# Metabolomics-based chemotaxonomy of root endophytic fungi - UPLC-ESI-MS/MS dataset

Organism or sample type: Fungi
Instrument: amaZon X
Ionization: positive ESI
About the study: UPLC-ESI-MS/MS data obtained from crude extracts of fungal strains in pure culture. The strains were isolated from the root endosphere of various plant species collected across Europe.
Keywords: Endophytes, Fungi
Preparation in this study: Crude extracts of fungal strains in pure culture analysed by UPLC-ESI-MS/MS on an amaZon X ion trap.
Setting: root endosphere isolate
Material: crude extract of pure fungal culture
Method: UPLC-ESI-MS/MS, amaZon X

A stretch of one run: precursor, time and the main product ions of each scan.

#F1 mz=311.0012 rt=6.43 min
293.164 100
265.149 85
251.160 36
283.169 33
225.163 31
291.111 25
241.117 24
237.154 21
195.107 21
209.140 18
159.117 18
197.105 17
255.082 17
173.093 16

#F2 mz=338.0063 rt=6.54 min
319.171 100
320.083 49
318.172 46
222.038 39
278.994 34
293.811 29
293.256 29
221.094 29
291.107 28
311.061 27
301.062 26
261.042 25
231.075 24
267.112 22

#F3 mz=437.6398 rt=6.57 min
419.189 100
401.178 61
420.175 28
153.093 25
402.184 25
135.068 23
418.173 20
339.112 18
391.150 15
421.188 13
297.128 9
383.148 9
392.177 9
349.286 8

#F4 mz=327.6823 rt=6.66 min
309.159 100
311.184 37
263.204 28
281.189 25
310.147 20
291.110 15
283.168 13
267.128 13
265.176 12
225.072 9
209.131 9
241.124 9
211.182 9
271.083 8

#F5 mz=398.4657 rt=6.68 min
380.051 100
379.115 97
381.138 88
380.267 79
336.077 56
365.036 42
353.096 41
354.084 40
382.153 38
327.100 37
352.036 36
319.014 34
326.015 34
355.302 33

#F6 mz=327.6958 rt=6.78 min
311.146 100
309.155 86
263.170 31
265.180 29
310.195 26
281.164 26
291.150 26
283.179 22
227.107 16
293.167 15
225.147 13
241.116 10
215.105 10
239.104 10

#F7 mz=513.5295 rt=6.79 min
387.157 100
388.199 26
317.123 19
443.144 13
497.182 7
455.179 6
318.139 5
495.262 4
496.096 4
329.096 3
389.209 2
249.005 2
266.241 2
444.120 2

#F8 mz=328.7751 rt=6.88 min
311.165 100
293.143 21
265.197 21
283.199 15
225.199 15
255.134 10
309.177 9
312.213 8
269.106 6
209.125 5
229.102 5
243.149 5
275.174 5
211.156 4

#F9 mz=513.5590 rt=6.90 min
387.177 100
497.176 71
495.223 42
388.170 26
443.173 21
494.180 20
389.188 18
317.040 15
453.179 14
479.142 12
483.260 12
429.170 12
496.253 12
455.185 10

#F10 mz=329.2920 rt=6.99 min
311.162 100
265.184 23
293.138 22
312.173 21
225.123 19
283.195 17
294.150 7
243.144 7
255.182 6
251.125 5
269.114 5
197.117 5
227.098 5
171.127 5

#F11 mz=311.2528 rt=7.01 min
265.145 100
293.157 100
225.111 46
251.137 40
266.199 31
255.127 31
223.132 30
275.146 29
209.141 28
213.101 21
171.117 20
211.135 20
241.181 20
237.078 19

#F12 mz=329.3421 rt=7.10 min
311.175 100
312.180 21
265.177 16
293.116 15
283.150 12
225.145 11
255.120 9
211.123 7
269.144 6
251.191 6
171.155 6
284.155 5
266.177 5
159.159 5

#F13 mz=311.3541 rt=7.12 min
265.153 100
293.154 94
251.177 43
225.150 34
209.135 25
269.117 20
255.108 19
195.100 18
223.151 18
283.174 17
266.175 17
275.154 16
171.135 16
226.142 15

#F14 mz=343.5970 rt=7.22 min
325.152 100
297.170 44
279.152 41
243.094 34
185.197 29
242.233 28
283.220 26
327.062 24
307.071 23
298.271 20
249.191 18
299.179 16
179.096 16
209.035 15

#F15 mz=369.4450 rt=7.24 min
311.165 100
265.197 82
226.107 66
351.163 56
225.090 54
183.149 52
310.191 46
255.050 40
352.100 32
211.128 31
184.109 29
197.067 28
209.051 24
251.138 23

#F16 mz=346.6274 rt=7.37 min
257.150 100
311.161 56
329.169 54
293.134 15
275.144 15
258.156 15
239.177 13
211.160 9
312.200 9
231.141 8
265.203 7
269.149 7
201.135 6
229.144 6

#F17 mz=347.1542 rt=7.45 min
257.120 100
329.182 64
311.169 64
258.121 17
330.210 16
239.148 11
312.153 11
293.160 10
211.110 9
275.180 9
229.109 8
265.169 8
269.150 8
201.077 7

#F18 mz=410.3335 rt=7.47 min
378.046 100
379.031 22
391.171 17
253.125 11
235.136 10
392.127 8
393.214 7
351.209 5
373.236 4
365.221 4
236.155 4
375.279 4
265.221 3
321.168 3

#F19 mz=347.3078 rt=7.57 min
257.130 100
329.163 76
311.161 71
258.106 18
330.194 16
293.162 14
231.163 14
312.166 9
239.096 8
265.102 8
211.155 8
269.185 8
275.106 7
201.095 6

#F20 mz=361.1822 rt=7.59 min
343.155 100
341.144 44
297.184 39
325.135 26
283.158 25
279.132 24
342.179 21
251.047 15
344.194 14
241.090 12
217.097 12
159.180 11
307.207 11
225.239 9

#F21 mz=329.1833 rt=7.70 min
311.185 100
312.163 21
265.165 17
293.182 15
283.199 13
225.177 13
269.127 5
255.176 5
209.164 5
251.184 5
243.153 5
226.185 5
227.141 4
223.146 3

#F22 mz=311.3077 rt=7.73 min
265.157 100
293.173 99
225.155 46
209.137 36
251.182 35
223.159 33
283.151 31
275.149 28
226.154 24
255.156 20
227.154 19
237.163 18
211.183 18
197.164 17

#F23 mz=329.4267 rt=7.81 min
311.147 100
265.180 20
225.173 20
312.159 19
293.146 13
283.187 13
255.145 6
209.113 6
269.139 5
227.148 5
275.155 4
226.172 4
223.109 4
251.165 4

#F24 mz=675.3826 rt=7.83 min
311.181 100
657.164 87
329.149 77
283.187 36
639.338 33
658.184 30
312.201 29
265.186 17
293.192 15
269.151 11
656.257 11
223.110 11
330.333 10
657.857 9

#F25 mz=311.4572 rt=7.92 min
293.147 100
265.180 74
255.113 48
209.097 37
283.155 29
275.125 26
251.116 24
227.138 23
225.191 20
237.089 18
171.138 16
239.229 15
223.141 14
241.121 14

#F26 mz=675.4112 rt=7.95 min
657.182 100
365.102 88
658.174 85
656.151 66
655.174 46
673.353 40
366.057 37
532.153 36
367.065 34
548.167 34
329.213 33
364.094 28
656.381 26
346.171 25

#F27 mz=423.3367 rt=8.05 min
295.101 100
369.153 60
277.076 35
351.092 35
404.271 19
222.897 17
352.169 14
407.086 12
378.147 12
401.209 11
251.053 9
284.147 9
266.991 8
299.110 8

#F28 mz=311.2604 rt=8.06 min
293.155 100
265.190 32
294.129 18
251.134 16
275.160 16
226.125 15
225.139 15
283.207 15
209.109 15
183.060 13
227.082 11
237.130 11
201.104 11
255.075 9

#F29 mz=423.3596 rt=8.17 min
405.192 100
404.204 58
295.104 49
403.198 33
406.270 30
393.183 26
267.171 24
351.150 23
307.172 18
335.168 18
395.192 17
377.152 16
369.226 16
241.020 16

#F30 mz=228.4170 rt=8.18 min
211.025 100
171.178 45
208.116 38
187.146 29
204.930 21
199.145 12
209.114 11
133.042 3

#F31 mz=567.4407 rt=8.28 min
549.067 100
531.082 87
550.076 30
532.053 27
513.089 9
551.057 7
533.071 5
514.138 4
395.067 2
485.082 2
377.206 2
333.222 1
539.116 1

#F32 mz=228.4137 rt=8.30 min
191.184 100
192.183 22
209.233 18
171.162 13
211.118 11
143.053 9
151.149 8
183.080 8
149.177 6
199.064 6
185.059 4
215.991 4
181.085 3
136.181 3

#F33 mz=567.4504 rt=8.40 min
549.077 100
531.082 57
550.066 36
532.100 18
513.081 6
551.068 5
533.052 3
548.131 3
514.076 2
395.191 1
469.081 1
384.084 1
486.117 1
369.157 1

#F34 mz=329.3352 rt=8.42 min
311.147 100
265.142 35
310.150 30
255.056 25
293.100 23
251.072 17
283.119 16
282.197 14
225.115 12
267.189 12
312.105 9
227.152 8
219.125 8
313.168 8

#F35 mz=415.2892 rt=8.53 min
119.126 100
397.145 38
295.081 30
276.995 17
133.068 16
127.051 14
120.127 12
227.126 9
151.128 8
279.971 6
279.109 5
398.154 5
396.113 4
247.032 3

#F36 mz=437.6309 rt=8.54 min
303.079 100
419.208 49
267.138 36
421.173 29
420.230 23
268.084 18
367.137 18
401.232 17
265.190 16
393.219 16
391.201 13
304.123 13
403.170 12
283.183 12

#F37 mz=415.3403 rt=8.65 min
119.142 100
397.154 42
295.016 35
373.096 28
398.041 18
396.128 15
275.921 13
399.069 13
133.106 13
228.147 13
246.992 13
355.711 11
374.145 10
318.147 9

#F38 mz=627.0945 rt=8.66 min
609.202 100
610.202 96
275.074 53
292.086 44
611.137 33
423.209 31
522.235 22
336.126 21
274.075 18
257.096 18
540.072 14
337.206 14
497.245 13
599.166 13

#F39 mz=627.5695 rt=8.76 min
290.096 100
610.215 70
611.189 37
498.229 33
338.185 31
599.276 30
272.092 19
209.229 16
609.175 16
291.073 16
499.268 12
582.278 11
600.237 11
273.102 9

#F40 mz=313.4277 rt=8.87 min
267.172 100
295.149 79
257.143 78
215.100 41
197.121 39
243.079 37
225.177 32
253.172 31
211.116 31
239.104 27
229.092 25
157.081 22
173.124 21
277.141 20

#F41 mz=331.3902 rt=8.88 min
313.188 100
314.179 18
215.186 12
267.250 9
257.099 9
295.154 8
253.231 6
285.228 6
243.152 5
201.192 5
159.136 5
296.172 4
187.171 4
229.153 4

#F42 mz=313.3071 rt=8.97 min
295.130 100
267.198 87
257.148 36
277.191 29
229.146 29
211.145 28
159.139 24
243.107 24
197.139 23
227.139 23
225.138 22
239.116 20
215.142 20
253.158 20

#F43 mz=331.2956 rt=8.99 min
313.184 100
314.200 22
295.179 18
267.162 11
215.175 9
312.216 7
243.069 7
301.149 6
227.169 5
311.181 4
285.141 4
225.139 4
239.081 3
277.195 3

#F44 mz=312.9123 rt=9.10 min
267.174 100
295.160 88
277.157 80
293.144 75
265.205 72
225.136 56
211.164 50
226.139 49
253.153 36
239.121 35
257.111 34
227.151 33
283.154 31
229.146 31

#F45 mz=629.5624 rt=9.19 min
611.240 100
612.213 85
292.135 50
613.239 32
275.095 30
338.168 21
356.137 18
274.050 16
524.233 14
425.266 14
601.223 10
525.241 10
482.210 9
585.376 8

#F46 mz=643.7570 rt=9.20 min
625.207 100
626.215 37
599.234 24
288.094 11
627.222 10
600.290 10
306.070 9
482.217 5
494.283 4
268.065 4
538.207 3
338.255 3
226.224 3
598.189 3

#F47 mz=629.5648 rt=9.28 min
612.239 100
611.261 98
292.125 46
275.072 38
524.213 22
613.186 22
274.042 21
601.291 16
425.243 14
338.166 13
542.207 11
525.235 10
316.125 8
209.162 8

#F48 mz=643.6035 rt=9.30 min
625.278 100
313.185 93
626.241 39
314.237 20
295.233 16
607.293 12
599.265 11
267.237 10
296.192 6
331.232 6
624.442 6
213.172 5
227.137 5
277.209 4

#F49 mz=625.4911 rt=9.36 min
313.170 100
295.156 30
607.303 22
314.207 22
267.159 16
579.283 10
227.150 10
213.128 8
257.106 8
589.332 7
311.098 7
277.163 7
608.226 6
211.140 6

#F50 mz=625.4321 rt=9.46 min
313.171 100
607.237 26
295.137 22
314.181 18
267.200 13
579.329 9
277.199 7
589.364 6
227.202 6
253.147 6
608.273 6
211.203 6
225.134 5
205.135 4

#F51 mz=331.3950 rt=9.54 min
313.194 100
314.194 22
267.231 15
295.209 14
227.177 11
268.198 5
225.166 5
228.215 4
296.166 3
285.171 3
211.197 3
257.133 3
277.141 2
253.223 2

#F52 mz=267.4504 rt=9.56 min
211.127 100
225.151 64
197.121 22
171.150 18
173.152 16
159.190 13
183.103 11
169.056 10
212.082 10
239.156 10
226.171 9
157.113 9
185.194 8
155.075 7

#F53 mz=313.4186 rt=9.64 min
267.199 100
295.166 60
227.175 50
228.182 27
253.182 25
211.127 18
231.127 16
268.177 16
213.207 16
277.178 16
229.132 15
293.230 15
257.169 14
225.152 12

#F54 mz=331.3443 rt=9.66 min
313.202 100
267.193 17
314.178 17
295.197 12
227.172 11
285.190 4
277.179 4
268.205 3
225.169 3
228.185 3
211.148 2
229.160 2
253.253 2
245.167 2

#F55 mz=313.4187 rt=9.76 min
267.173 100
295.155 61
227.170 46
228.196 32
253.175 28
211.151 24
257.142 23
277.143 23
268.171 19
171.161 18
187.179 15
213.169 14
231.098 13
243.114 12

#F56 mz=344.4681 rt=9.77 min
120.146 100
300.267 43
102.116 41
301.331 16
118.129 9
305.053 8
244.964 7
299.213 5
325.326 5
315.272 4
208.928 4
314.084 4
329.115 3
291.365 3

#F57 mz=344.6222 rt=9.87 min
327.176 100
241.128 18
300.328 16
309.223 15
281.239 15
120.162 11
259.222 9
244.936 7
185.126 5
325.291 4
211.162 4
334.179 4
291.151 3
267.257 3

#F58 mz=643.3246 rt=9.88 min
626.251 100
625.258 99
292.098 34
627.245 31
275.057 29
370.193 19
274.052 19
352.195 15
624.474 13
615.287 13
257.063 10
324.248 10
599.210 8
613.370 7

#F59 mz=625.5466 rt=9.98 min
277.174 100
295.162 81
313.174 64
513.242 45
453.256 38
607.304 38
391.102 30
267.213 27
287.075 27
227.194 25
375.135 23
589.362 22
608.356 22
271.081 21

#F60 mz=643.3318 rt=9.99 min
625.291 100
626.243 70
641.279 41
624.347 31
623.332 21
627.293 17
275.089 15
313.180 14
598.343 11
599.314 11
292.050 10
615.291 10
596.238 10
352.137 9

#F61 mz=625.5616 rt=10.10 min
277.191 100
607.304 75
313.217 60
295.182 53
513.189 44
608.241 43
606.209 41
609.175 36
589.170 32
267.256 32
607.025 29
527.098 24
287.114 23
227.204 22

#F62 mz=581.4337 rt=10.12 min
562.434 100
563.224 100
564.175 98
469.260 86
331.124 80
339.308 51
509.257 44
243.132 43
565.214 39
271.130 35
347.073 32
227.111 31
273.156 31
495.230 29

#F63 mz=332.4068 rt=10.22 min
240.281 100
313.171 72
314.195 15
241.247 14
227.172 9
295.243 8
267.186 6
277.070 4
315.194 4
268.242 3
225.146 2
189.011 2
326.116 2
211.154 2

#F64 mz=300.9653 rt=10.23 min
245.019 100
283.168 67
282.130 60
254.303 57
281.295 42
225.147 40
170.116 39
170.940 32
201.897 29
296.022 28
184.960 26
189.178 25
255.078 25
284.178 23

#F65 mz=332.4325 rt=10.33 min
313.192 100
240.298 23
314.169 22
267.201 14
227.163 12
295.185 11
241.277 4
225.147 4
277.148 4
285.204 4
228.198 3
253.214 3
211.220 3
296.206 3

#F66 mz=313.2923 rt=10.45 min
267.167 100
295.157 57
227.186 40
228.147 32
253.174 30
268.219 26
211.164 24
277.164 23
257.119 21
173.140 17
213.124 15
296.268 15
225.168 15
171.138 14

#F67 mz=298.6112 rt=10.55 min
279.141 100
256.272 12
280.345 12
179.084 11
261.147 9
215.241 8
280.928 8
204.084 7
143.048 7
156.991 7
111.147 7
243.272 6
251.115 6
281.342 5

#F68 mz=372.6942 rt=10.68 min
120.121 100
328.386 87
356.182 29
329.370 21
346.197 10
326.380 10
357.082 9
175.096 8
283.194 7
274.130 6
355.192 6
102.052 5
196.960 5
302.240 5

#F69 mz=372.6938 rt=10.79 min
353.254 100
328.347 92
120.120 39
354.329 28
326.395 26
336.259 22
355.050 22
354.095 21
283.284 16
329.393 16
283.111 14
299.116 14
343.195 12
349.053 11

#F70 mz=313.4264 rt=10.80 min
267.158 100
295.145 52
227.170 51
253.166 28
228.214 24
277.173 19
213.134 17
211.126 17
225.119 15
296.230 14
171.160 13
257.106 13
197.137 13
199.127 12

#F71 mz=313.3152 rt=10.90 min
267.163 100
295.174 69
227.150 52
228.179 31
253.159 30
211.163 26
268.176 22
257.169 21
277.157 20
229.185 17
197.099 16
199.147 14
159.146 13
213.143 13

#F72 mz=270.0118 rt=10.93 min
158.084 100
198.095 61
212.168 59
251.138 45
226.153 38
213.139 32
238.128 30
185.065 27
253.150 24
211.122 23
186.067 23
219.193 23
197.107 22
191.159 21

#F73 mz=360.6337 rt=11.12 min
268.312 100
269.305 19
327.213 12
270.314 3
235.088 2
328.237 2
341.292 2
265.121 2
342.172 2
259.114 1
192.168 1
181.072 1
188.803 1
142.984 1

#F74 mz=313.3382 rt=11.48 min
267.187 100
295.168 63
227.167 52
253.150 34
228.209 27
257.135 21
231.101 19
225.178 18
211.079 15
187.162 14
268.194 14
213.132 13
173.140 12
239.096 12

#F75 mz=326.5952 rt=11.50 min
186.215 100
307.234 12
267.321 4
308.127 4
309.075 4
291.214 4
265.179 3
309.258 3
282.067 2
199.116 2
119.147 2
193.211 2
322.223 2
297.296 2

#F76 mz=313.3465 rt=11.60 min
267.215 100
295.146 72
227.153 70
253.168 36
228.218 29
296.225 21
213.109 20
211.165 18
257.166 15
277.104 15
239.115 15
231.112 14
185.167 14
243.113 13

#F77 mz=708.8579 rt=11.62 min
519.280 100
437.189 70
293.191 38
520.274 32
521.293 17
438.197 11
211.108 10
294.159 8
332.157 7
522.272 4
295.240 4
227.098 3
439.234 2
706.406 2

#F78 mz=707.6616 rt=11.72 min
519.263 100
437.170 55
293.207 42
520.225 23
521.264 23
211.076 10
438.128 8
294.180 7
689.298 5
705.485 5
691.278 4
435.122 4
227.079 4
295.218 3

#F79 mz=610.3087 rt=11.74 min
332.115 100
330.129 16
591.361 14
333.063 12
593.148 7
565.226 7
481.234 6
551.366 5
575.376 5
592.152 5
471.356 5
592.377 4
331.122 4
314.143 4

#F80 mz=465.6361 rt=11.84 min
353.173 100
447.310 17
446.252 12
425.037 11
421.351 11
283.163 9
155.158 9
354.212 9
385.279 8
312.380 7
449.195 7
445.014 7
355.058 6
311.136 5

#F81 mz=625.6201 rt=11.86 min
277.206 100
607.304 56
295.177 31
313.146 17
259.183 15
608.311 13
278.183 10
241.199 9
296.278 7
589.341 6
267.210 6
187.184 5
260.237 5
314.278 5

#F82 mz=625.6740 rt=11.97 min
277.220 100
609.373 92
607.311 81
295.193 33
313.203 25
259.214 23
608.426 19
278.218 16
589.337 15
267.199 12
608.074 11
599.398 9
443.287 8
314.143 8

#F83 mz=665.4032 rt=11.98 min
647.350 100
648.330 39
663.368 33
465.292 25
335.228 25
607.324 20
317.223 12
551.233 11
629.334 10
466.239 8
645.294 7
353.229 7
608.258 6
649.382 6

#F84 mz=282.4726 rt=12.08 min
247.200 100
265.238 97
248.240 19
149.157 17
266.248 16
163.181 14
135.172 14
177.192 12
121.153 9
191.183 8
151.185 6
165.197 5
125.119 5
114.141 4

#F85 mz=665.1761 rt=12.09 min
663.383 100
647.361 95
607.249 40
551.275 36
648.346 28
592.359 28
384.131 25
645.231 24
335.154 24
608.286 23
552.279 17
629.359 16
593.396 15
627.279 13

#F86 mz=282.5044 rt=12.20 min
247.221 100
265.251 73
248.243 18
149.180 18
135.168 15
266.266 13
163.110 10
177.205 8
109.146 7
191.151 6
151.082 6
212.195 6
121.161 5
226.181 4

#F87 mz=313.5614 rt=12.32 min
257.235 100
267.186 98
295.238 85
227.131 79
296.260 67
239.141 54
123.072 42
268.184 32
137.181 31
277.173 29
228.060 28
253.101 28
125.147 27
121.141 26

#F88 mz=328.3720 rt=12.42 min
299.172 100
185.159 74
171.113 60
199.166 54
117.128 47
129.103 43
157.116 40
200.165 32
143.114 30
145.113 27
186.133 27
223.154 26
131.082 23
146.149 21

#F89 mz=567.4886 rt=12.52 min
479.240 100
399.224 54
480.208 30
423.240 21
400.243 14
509.237 9
295.193 8
277.164 8
381.227 6
424.226 6
481.209 5
335.135 5
421.245 5
401.301 3

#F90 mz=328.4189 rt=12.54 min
185.132 100
299.177 73
200.175 46
171.116 46
129.148 42
131.118 41
186.156 40
199.116 37
146.126 31
145.152 30
143.108 29
157.086 28
213.120 28
326.336 27

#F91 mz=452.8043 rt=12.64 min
312.362 100
313.350 17
310.374 14
311.278 3
170.219 1
435.203 1
